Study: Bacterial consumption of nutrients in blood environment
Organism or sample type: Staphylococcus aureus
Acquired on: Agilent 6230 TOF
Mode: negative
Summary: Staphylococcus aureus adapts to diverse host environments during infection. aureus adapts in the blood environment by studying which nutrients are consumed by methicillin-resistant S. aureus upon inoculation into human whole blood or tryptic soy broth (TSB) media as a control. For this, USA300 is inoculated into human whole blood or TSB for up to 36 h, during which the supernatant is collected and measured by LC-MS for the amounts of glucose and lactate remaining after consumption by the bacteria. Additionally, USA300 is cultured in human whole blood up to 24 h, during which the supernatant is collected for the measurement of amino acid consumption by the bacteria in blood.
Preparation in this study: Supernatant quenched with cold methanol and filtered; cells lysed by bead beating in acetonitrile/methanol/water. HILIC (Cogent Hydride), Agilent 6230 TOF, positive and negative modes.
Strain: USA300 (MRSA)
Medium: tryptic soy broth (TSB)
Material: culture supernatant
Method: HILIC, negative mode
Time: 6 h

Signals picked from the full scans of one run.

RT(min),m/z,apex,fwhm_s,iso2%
11.37,340.196,5.9e3,5,-
11.39,746.355,3.1e4,7,19
11.39,673.401,3.0e4,4,-
11.39,684.382,2.3e4,5,-
11.39,512.317,2.1e4,5,-
11.39,553.369,1.9e4,4,-
11.39,471.242,1.8e4,5,-
11.39,920.466,1.7e4,5,-
11.39,812.433,1.6e4,7,-
11.39,357.249,1.6e4,9,-
11.39,720.356,1.3e4,8,-
11.39,447.229,1.1e4,6,-
11.39,798.377,7.6e3,4,-
11.39,894.465,7.6e3,6,-
11.39,942.449,6.8e3,6,-
11.40,502.284,4.0e4,6,-
11.40,1096.668,2.6e4,4,-
11.40,922.553,2.2e4,4,19
11.40,748.444,2.1e4,4,-
11.40,770.427,1.3e4,4,-
11.40,642.326,1.2e4,5,-
11.40,698.376,9.9e3,7,-
11.40,408.198,8.6e3,4,-
11.40,751.386,7.6e3,5,-
11.40,632.299,7.0e3,7,-
11.40,834.419,6.6e3,4,-
11.40,710.314,6.5e3,4,-
11.40,1094.576,6.1e3,4,-
11.40,292.165,6.1e3,5,-
11.40,980.513,6.0e3,4,-
11.42,676.392,3.0e4,8,-
11.42,350.155,2.4e4,9,-
11.42,640.398,1.5e4,10,-
11.42,546.249,9.5e3,7,-
11.44,331.113,4.3e4,9,-
11.44,695.437,4.0e4,8,-
11.44,520.287,4.0e4,6,-
11.44,366.213,3.7e4,8,-
11.44,675.383,1.8e4,9,-
11.44,717.417,1.3e4,8,-
